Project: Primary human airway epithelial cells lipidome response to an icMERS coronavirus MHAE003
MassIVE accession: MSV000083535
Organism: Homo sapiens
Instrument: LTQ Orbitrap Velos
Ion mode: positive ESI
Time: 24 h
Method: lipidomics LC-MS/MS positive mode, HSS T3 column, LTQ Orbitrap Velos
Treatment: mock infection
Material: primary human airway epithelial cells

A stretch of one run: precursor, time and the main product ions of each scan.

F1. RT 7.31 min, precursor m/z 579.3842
123.118/6
137.168/4
157.202/3
179.225/4
181.175/7
215.160/12
239.287/7
255.298/6
273.178/7
313.307/4
371.400/4
376.431/6
377.428/4
408.463/4
463.526/3
467.490/12
485.491/20
491.526/5
501.934/4
503.398/100
515.588/5
516.547/3
519.550/10
521.426/64
534.597/5
543.403/4
547.547/25
560.837/6
561.572/31
562.530/5

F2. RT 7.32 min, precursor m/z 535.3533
138.160/33
174.196/8
195.157/5
210.225/100
211.024/5
271.287/4
285.275/4
292.234/8
293.314/5
309.278/25
362.389/6
376.427/19
387.426/4
407.231/5
423.451/8
441.336/11
444.495/21
448.501/4
458.800/4
459.488/14
461.400/7
462.383/6
471.459/4
472.525/22
475.423/9
477.374/44
489.539/4
490.428/45
499.421/11
500.378/4
502.418/3
503.438/53
516.563/7
517.453/63
518.478/17
527.164/4

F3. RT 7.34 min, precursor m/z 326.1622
124.006/5
136.026/5
148.933/10
184.195/6
207.260/61
208.224/11
214.257/29
218.174/6
228.248/17
243.256/100
264.309/7
273.758/6
281.316/37
291.310/13
295.312/10
309.355/81

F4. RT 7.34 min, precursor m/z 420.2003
97.064/4
101.060/4
123.117/8
140.144/3
220.133/24
282.785/3
289.049/3
292.201/12
318.181/13
319.183/6
374.243/40
375.247/100
403.241/7
415.012/4

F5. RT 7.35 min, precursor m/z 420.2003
220.256/9
292.309/11
318.337/6
319.362/4
320.694/3
330.405/4
336.348/4
357.351/7
361.341/3
374.379/53
375.372/100
376.380/5
385.408/6
388.446/7
401.410/9
402.359/32
403.353/62

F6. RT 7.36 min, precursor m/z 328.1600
138.142/3
154.135/6
166.170/3
183.210/8
207.124/3
212.212/5
218.056/5
226.278/9
228.230/4
230.253/19
237.290/3
238.269/4
245.222/34
251.286/3
254.262/6
265.309/24
267.325/4
270.338/7
272.193/8
283.304/20
284.219/5
292.341/7
293.312/20
296.279/11
310.269/100
311.330/86
313.265/4

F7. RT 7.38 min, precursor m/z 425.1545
123.079/9
217.176/5
227.168/6
229.239/8
251.223/6
256.274/5
267.258/5
271.247/5
279.289/29
289.295/13
307.384/8
309.345/38
324.402/14
326.349/19
352.430/5
353.426/6
365.390/22
367.391/15
369.454/16
379.433/32
381.673/4
393.414/16
395.459/8
406.465/27
407.471/100

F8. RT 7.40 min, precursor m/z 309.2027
109.150/3
175.171/3
195.241/6
197.237/9
225.277/4
233.250/7
239.217/9
249.253/6
251.287/12
253.106/9
253.914/4
267.283/7
277.280/30
281.344/6
291.293/100
292.285/7

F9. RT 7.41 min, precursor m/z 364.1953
273.262/5
308.381/6
319.271/100
345.429/4
346.355/15
347.299/4

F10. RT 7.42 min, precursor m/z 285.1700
113.109/5
123.127/7
127.109/5
138.144/9
141.128/4
151.138/5
161.155/4
167.124/17
183.207/38
185.190/5
207.218/5
209.261/6
211.204/9
223.207/3
225.223/14
227.266/8
228.018/5
229.287/15
239.161/14
243.197/13
249.297/5
251.300/4
253.302/4
255.301/3
257.317/4
267.281/100
268.220/36

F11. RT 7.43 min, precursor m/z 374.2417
139.171/4
291.312/15
292.323/36
293.161/6
297.336/4
300.243/4
301.122/3
311.310/30
314.342/15
315.288/5
318.287/100
319.157/4
329.287/45
339.370/3
346.430/3
356.371/68
357.315/27

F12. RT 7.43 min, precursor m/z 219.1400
135.102/10
159.193/8
161.179/17
163.168/14
173.171/11
175.169/12
177.192/21
191.189/49
192.102/4
201.180/100
201.806/11

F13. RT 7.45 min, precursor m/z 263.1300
113.039/19
123.093/7
135.136/3
141.143/7
149.163/93
177.114/14
187.184/8
189.191/43
201.191/14
205.197/3
227.279/5
235.229/53
245.273/100

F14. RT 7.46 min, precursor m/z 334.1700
250.118/100
306.181/9

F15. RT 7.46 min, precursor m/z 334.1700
250.273/100
251.222/11
306.323/17
316.395/11

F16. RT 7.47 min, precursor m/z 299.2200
99.094/11
135.131/4
183.236/4
195.187/23
195.848/3
225.237/13
231.248/7
243.239/6
253.303/8
254.266/6
267.326/4
271.320/5
281.311/100

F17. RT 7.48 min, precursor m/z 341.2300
123.145/4
239.217/10
240.152/9
257.272/5
277.333/12
281.255/8
296.337/3
305.375/24
309.279/100
310.104/5
323.313/60
324.372/5

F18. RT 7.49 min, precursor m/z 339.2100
263.240/100
263.968/6
279.326/6
281.308/4
283.259/18
293.245/10
303.334/7
307.299/7
309.343/15
321.313/38
322.251/3

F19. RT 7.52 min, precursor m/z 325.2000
121.132/7
127.104/16
135.143/10
137.089/23
149.155/9
180.219/5
185.228/9
220.096/3
227.184/5
238.225/6
241.293/8
243.268/53
250.871/7
263.318/4
265.333/26
283.280/67
293.344/22
307.359/100
308.310/23

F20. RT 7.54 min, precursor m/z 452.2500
326.162/10
338.163/9
366.196/5
378.196/4
388.259/16
389.262/100
407.269/9
434.255/16

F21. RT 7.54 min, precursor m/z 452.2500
338.349/5
341.092/4
378.411/4
388.421/40
389.426/100
406.375/17
407.386/45
434.423/35
435.398/23

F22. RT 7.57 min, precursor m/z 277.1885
109.101/5
121.101/4
123.080/8
137.096/7
149.023/25
149.060/55
155.070/5
189.091/6
203.118/6
217.085/24
217.122/8
219.174/4
231.138/6
233.151/5
245.151/100
259.133/17
259.167/5
259.205/8

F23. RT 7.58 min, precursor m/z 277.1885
95.131/3
123.132/13
124.114/4
137.167/7
149.109/63
149.940/5
155.138/17
161.185/4
189.163/10
191.228/4
203.187/24
205.223/14
219.177/28
219.900/5
245.310/100
249.306/16

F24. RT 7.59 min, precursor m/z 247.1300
97.065/1
97.101/1
107.086/1
121.028/1
125.060/7
125.096/2
133.065/1
135.080/7
147.080/8
149.060/28
149.096/5
151.075/2
159.081/1
161.096/2
163.112/4
173.096/7
175.075/1
175.112/4
177.091/2
187.112/3
189.091/1
189.127/7
191.070/2
191.106/5
201.091/1
201.127/28
203.107/2
203.143/4
205.086/4
205.122/2
217.122/1
219.101/2
219.138/6
229.122/17
229.158/12
247.133/100

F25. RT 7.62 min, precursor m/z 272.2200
105.999/20
135.104/29
199.097/26
216.110/20
230.116/100
236.173/69
244.171/21
245.008/17

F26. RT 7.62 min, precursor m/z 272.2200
132.152/4
137.117/4
138.155/4
139.108/5
140.026/4
156.173/3
171.201/3
177.217/4
199.221/29
202.059/5
212.168/8
212.970/5
214.251/6
216.115/3
217.062/3
225.272/6
228.259/5
230.264/14
231.214/3
236.297/18
237.288/26
240.233/9
244.277/11
254.239/74
255.206/100
256.080/7
257.218/13

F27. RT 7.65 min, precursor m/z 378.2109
123.080/20
140.143/16
180.135/10
277.191/17
292.201/38
293.182/18
294.137/100
294.190/28
303.187/25
336.164/9
342.218/10
360.184/24
360.263/74

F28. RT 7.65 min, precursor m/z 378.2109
88.121/8
97.122/10
99.120/12
101.119/6
111.150/7
113.147/6
123.074/12
141.162/8
151.043/4
227.289/3
248.041/6
277.327/49
315.216/9
332.408/7
360.417/100
361.306/26
363.669/3

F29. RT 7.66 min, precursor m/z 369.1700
105.140/100
119.120/5
185.093/4
233.179/8
249.241/20
263.241/7
309.345/4
351.423/16
352.435/4

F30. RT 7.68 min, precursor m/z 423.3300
277.191/100
377.263/6
378.266/16
